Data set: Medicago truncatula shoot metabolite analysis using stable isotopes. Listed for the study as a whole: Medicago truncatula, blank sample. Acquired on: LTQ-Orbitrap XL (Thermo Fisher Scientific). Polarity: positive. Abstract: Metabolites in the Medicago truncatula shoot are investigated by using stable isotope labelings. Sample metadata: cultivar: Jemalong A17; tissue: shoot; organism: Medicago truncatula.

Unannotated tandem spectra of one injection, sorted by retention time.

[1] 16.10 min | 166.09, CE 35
mz <- c(120.04, 149.08)
RelativeIntensity <- c(1000, 43)

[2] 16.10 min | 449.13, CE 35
mz <- c(143.04, 402.39, 403.20, 405.38, 413.27, 430.39, 431.19, 432.25, 440.35)
RelativeIntensity <- c(1000, 26, 45, 56, 30, 36, 120, 23, 23)

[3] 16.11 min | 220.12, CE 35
mz <- c(90.03, 116.04, 174.09, 184.15, 202.07)
RelativeIntensity <- c(148, 24, 88, 109, 1000)

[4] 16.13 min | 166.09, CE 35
mz <- c(120.02, 149.07)
RelativeIntensity <- c(1000, 47)

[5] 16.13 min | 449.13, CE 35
mz <- c(143.05, 163.07, 320.16, 387.22, 403.19, 405.28, 413.29, 430.45, 431.28)
RelativeIntensity <- c(1000, 22, 36, 25, 43, 64, 20, 43, 123)

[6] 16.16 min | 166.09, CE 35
mz <- c(120.04, 149.10)
RelativeIntensity <- c(1000, 50)

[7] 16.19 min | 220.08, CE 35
mz <- c(175.11, 203.09, 204.13)
RelativeIntensity <- c(1000, 139, 57)

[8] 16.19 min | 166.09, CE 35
mz <- c(120.10, 149.15)
RelativeIntensity <- c(1000, 39)

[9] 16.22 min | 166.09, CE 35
mz <- c(120.05, 149.03)
RelativeIntensity <- c(1000, 48)

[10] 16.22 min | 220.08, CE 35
mz <- c(175.10, 203.08, 204.17)
RelativeIntensity <- c(1000, 209, 69)

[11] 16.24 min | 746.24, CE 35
mz <- c(261.03, 286.51, 287.25, 311.11, 370.98, 389.17, 397.04, 406.90, 414.71, 416.95, 433.06, 451.11, 516.79, 527.01, 528.95, 562.70, 656.99, 674.64, 709.58, 710.63, 727.50, 728.23)
RelativeIntensity <- c(1000, 29, 77, 97, 88, 53, 62, 118, 44, 40, 29, 88, 38, 30, 42, 66, 43, 66, 38, 124, 27, 44)

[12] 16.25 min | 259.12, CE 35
mz <- c(128.93, 143.16, 146.98, 187.16, 200.32, 201.22, 202.53, 203.19, 204.24, 213.17, 214.09, 217.18, 218.04, 229.31, 230.22, 231.18, 240.28, 241.16, 242.16, 243.04, 245.33, 249.09)
RelativeIntensity <- c(82, 72, 209, 88, 86, 101, 326, 1000, 116, 146, 433, 130, 109, 534, 594, 109, 333, 276, 266, 130, 112, 70)

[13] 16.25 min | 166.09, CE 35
mz <- c(120.05, 149.14)
RelativeIntensity <- c(1000, 39)

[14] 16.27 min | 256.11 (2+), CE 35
mz <- c(200.07, 228.15, 335.09, 338.93, 394.75)
RelativeIntensity <- c(207, 1000, 92, 28, 105)

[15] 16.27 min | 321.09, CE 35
mz <- c(144.98, 205.06, 218.92, 265.08, 275.21, 303.16)
RelativeIntensity <- c(46, 416, 31, 1000, 33, 90)

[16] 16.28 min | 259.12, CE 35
mz <- c(129.00, 143.15, 146.99, 202.11, 203.18, 204.13, 212.10, 213.16, 214.15, 215.29, 216.86, 218.00, 228.73, 229.96, 230.93, 237.56, 240.03, 241.09, 242.17, 243.18, 246.66, 249.97)
RelativeIntensity <- c(104, 67, 100, 146, 1000, 92, 76, 122, 289, 51, 112, 93, 126, 555, 177, 50, 258, 251, 181, 178, 68, 46)

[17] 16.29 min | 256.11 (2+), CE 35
mz <- c(200.12, 228.13, 335.03, 338.83, 394.84)
RelativeIntensity <- c(199, 1000, 96, 26, 84)

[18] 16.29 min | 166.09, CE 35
mz <- c(120.03, 149.08)
RelativeIntensity <- c(1000, 48)

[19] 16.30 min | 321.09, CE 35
mz <- c(145.05, 159.08, 205.13, 219.08, 265.03, 275.05, 303.14)
RelativeIntensity <- c(39, 21, 424, 23, 1000, 44, 131)

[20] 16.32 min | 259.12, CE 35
mz <- c(101.04, 127.02, 143.02, 147.08, 175.20, 187.19, 199.24, 203.01, 212.96, 215.20, 217.20, 218.14, 230.48, 231.30, 240.47, 241.14, 242.30, 243.24, 244.33, 247.30, 250.14, 258.78)
RelativeIntensity <- c(48, 49, 91, 43, 42, 56, 93, 1000, 50, 61, 70, 51, 37, 83, 52, 429, 182, 47, 53, 48, 82, 42)

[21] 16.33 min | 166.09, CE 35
mz <- c(120.07, 149.03)
RelativeIntensity <- c(1000, 46)

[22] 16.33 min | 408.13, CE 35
mz <- c(160.12, 322.25, 364.28, 390.16)
RelativeIntensity <- c(316, 221, 1000, 120)

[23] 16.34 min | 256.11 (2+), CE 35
mz <- c(200.19, 214.33, 215.02, 227.32, 228.14, 238.19, 241.04, 246.80, 256.28, 335.16, 394.29, 394.96)
RelativeIntensity <- c(198, 21, 30, 23, 1000, 40, 40, 24, 22, 94, 31, 67)

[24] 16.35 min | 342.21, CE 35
mz <- c(135.08, 136.15, 166.94, 295.23, 296.27, 297.19, 312.83, 323.09, 324.25, 325.15)
RelativeIntensity <- c(1000, 29, 23, 31, 32, 43, 20, 71, 53, 36)

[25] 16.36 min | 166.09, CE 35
mz <- c(120.03, 149.06)
RelativeIntensity <- c(1000, 50)

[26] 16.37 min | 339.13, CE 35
mz <- c(131.12, 177.16, 218.20, 226.22, 230.95, 248.99, 256.46, 257.24, 275.22, 282.08, 283.11, 293.14, 294.18, 295.32, 297.43, 303.17, 308.02, 320.48, 321.14, 322.24, 323.28, 330.20)
RelativeIntensity <- c(31, 57, 78, 97, 98, 125, 35, 72, 45, 116, 210, 136, 45, 79, 45, 416, 40, 216, 1000, 79, 31, 63)

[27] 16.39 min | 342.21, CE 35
mz <- c(117.07, 135.08, 136.08, 295.33, 296.43, 323.18, 324.12, 325.16)
RelativeIntensity <- c(21, 1000, 42, 25, 23, 32, 23, 36)

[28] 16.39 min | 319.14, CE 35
mz <- c(157.06, 185.20, 253.32, 255.47, 275.08, 282.82, 301.02, 310.61)
RelativeIntensity <- c(1000, 76, 21, 23, 21, 22, 157, 27)

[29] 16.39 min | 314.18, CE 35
mz <- c(135.07, 296.73)
RelativeIntensity <- c(1000, 341)

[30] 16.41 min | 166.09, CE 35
mz <- c(120.03, 148.99)
RelativeIntensity <- c(1000, 48)

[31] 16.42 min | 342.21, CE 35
mz <- c(135.02, 136.14, 296.66)
RelativeIntensity <- c(1000, 29, 30)

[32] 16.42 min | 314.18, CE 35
mz <- c(135.07, 295.55, 296.73)
RelativeIntensity <- c(1000, 41, 332)

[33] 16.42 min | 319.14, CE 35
mz <- c(157.09, 185.13, 300.86, 319.15)
RelativeIntensity <- c(1000, 73, 29, 27)

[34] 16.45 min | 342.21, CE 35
mz <- c(117.06, 135.04, 136.08)
RelativeIntensity <- c(23, 1000, 34)

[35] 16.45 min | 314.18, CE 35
mz <- c(135.07, 296.14, 296.89)
RelativeIntensity <- c(1000, 87, 240)

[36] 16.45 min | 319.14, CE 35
mz <- c(157.08, 185.07, 301.39)
RelativeIntensity <- c(1000, 54, 40)

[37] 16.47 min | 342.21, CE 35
mz <- c(117.04, 135.04, 136.12)
RelativeIntensity <- c(27, 1000, 34)

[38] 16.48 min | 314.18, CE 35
mz <- c(135.07, 295.48, 296.67)
RelativeIntensity <- c(1000, 27, 318)

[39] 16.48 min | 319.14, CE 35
mz <- c(157.16, 185.13)
RelativeIntensity <- c(1000, 39)

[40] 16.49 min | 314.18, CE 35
mz <- c(117.10, 135.01, 136.03, 193.18, 211.13, 269.12, 297.04, 297.84)
RelativeIntensity <- c(25, 1000, 938, 42, 62, 37, 390, 539)

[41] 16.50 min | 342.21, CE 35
mz <- c(135.03, 136.01)
RelativeIntensity <- c(1000, 34)

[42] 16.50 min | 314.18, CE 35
mz <- c(135.02, 295.57, 296.71)
RelativeIntensity <- c(1000, 30, 300)

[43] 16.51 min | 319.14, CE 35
mz <- c(157.08, 185.20)
RelativeIntensity <- c(1000, 87)

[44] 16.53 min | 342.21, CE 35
mz <- c(117.12, 135.03, 136.19, 296.71)
RelativeIntensity <- c(28, 1000, 38, 32)

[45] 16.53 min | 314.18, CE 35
mz <- c(135.08, 296.03, 296.83)
RelativeIntensity <- c(1000, 57, 299)

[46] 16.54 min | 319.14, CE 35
mz <- c(157.11, 185.19, 301.21)
RelativeIntensity <- c(1000, 80, 28)

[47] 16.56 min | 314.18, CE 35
mz <- c(135.04, 296.66)
RelativeIntensity <- c(1000, 338)

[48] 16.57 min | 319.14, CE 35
mz <- c(157.13, 185.14, 257.31, 273.27, 301.23, 302.32, 310.63, 319.17)
RelativeIntensity <- c(1000, 67, 44, 41, 58, 24, 30, 34)

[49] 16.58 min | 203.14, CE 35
mz <- c(158.09)
RelativeIntensity <- c(1000)

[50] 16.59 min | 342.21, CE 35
mz <- c(117.06, 135.01, 136.11, 210.79, 283.91, 284.93, 296.53, 297.77, 307.04, 319.61, 324.15, 324.99, 333.70)
RelativeIntensity <- c(39, 1000, 43, 25, 281, 20, 20, 149, 23, 46, 26, 27, 36)

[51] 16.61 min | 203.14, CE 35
mz <- c(158.07)
RelativeIntensity <- c(1000)

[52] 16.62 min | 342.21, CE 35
mz <- c(117.03, 135.06, 136.08, 163.04, 180.04, 183.08, 211.21, 241.13, 275.36, 283.96, 284.95, 297.66, 298.42, 307.07, 319.52, 320.39, 323.20, 324.14, 325.11, 332.69, 333.97)
RelativeIntensity <- c(23, 1000, 22, 40, 26, 45, 38, 30, 28, 551, 23, 204, 63, 73, 69, 27, 39, 36, 62, 31, 60)

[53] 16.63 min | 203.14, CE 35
mz <- c(158.06, 185.17)
RelativeIntensity <- c(1000, 27)

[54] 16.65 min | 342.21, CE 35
mz <- c(117.03, 135.02, 136.12, 162.89, 180.16, 183.20, 211.28, 243.27, 283.88, 284.88, 295.29, 296.29, 297.64, 298.34, 307.00, 319.12, 323.24, 324.13, 325.02, 325.88, 332.55, 333.53)
RelativeIntensity <- c(41, 1000, 62, 65, 35, 45, 27, 21, 450, 31, 27, 50, 183, 83, 108, 49, 90, 72, 95, 62, 36, 45)

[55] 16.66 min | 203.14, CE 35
mz <- c(158.07, 185.08)
RelativeIntensity <- c(1000, 44)

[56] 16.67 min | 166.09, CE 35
mz <- c(120.05, 149.04)
RelativeIntensity <- c(1000, 53)

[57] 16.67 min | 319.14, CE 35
mz <- c(157.06, 185.07, 191.17, 201.14, 202.66, 254.73, 257.27, 259.25, 269.33, 273.05, 274.42, 275.26, 276.23, 288.40, 289.30, 290.59, 291.37, 296.26, 300.15, 301.12, 302.28, 310.32)
RelativeIntensity <- c(1000, 54, 34, 49, 41, 70, 63, 42, 65, 346, 59, 33, 41, 38, 44, 40, 71, 49, 137, 742, 91, 47)

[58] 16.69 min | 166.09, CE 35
mz <- c(120.03, 149.04)
RelativeIntensity <- c(1000, 43)

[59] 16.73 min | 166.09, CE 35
mz <- c(120.02, 149.04)
RelativeIntensity <- c(1000, 55)

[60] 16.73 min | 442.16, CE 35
mz <- c(146.08, 164.12, 182.06, 243.08, 303.18, 304.22, 321.07, 424.11, 424.95)
RelativeIntensity <- c(93, 65, 158, 1000, 193, 81, 148, 971, 26)

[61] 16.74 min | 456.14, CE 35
mz <- c(420.24, 438.15, 439.17)
RelativeIntensity <- c(80, 1000, 271)

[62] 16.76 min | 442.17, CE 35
mz <- c(146.09, 164.07, 182.13, 243.16, 244.10, 303.15, 304.22, 305.36, 321.07, 396.16, 422.09, 423.63, 424.25, 425.25)
RelativeIntensity <- c(94, 51, 156, 1000, 79, 163, 132, 21, 154, 23, 25, 244, 938, 134)

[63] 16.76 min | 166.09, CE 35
mz <- c(120.06, 149.01)
RelativeIntensity <- c(1000, 52)
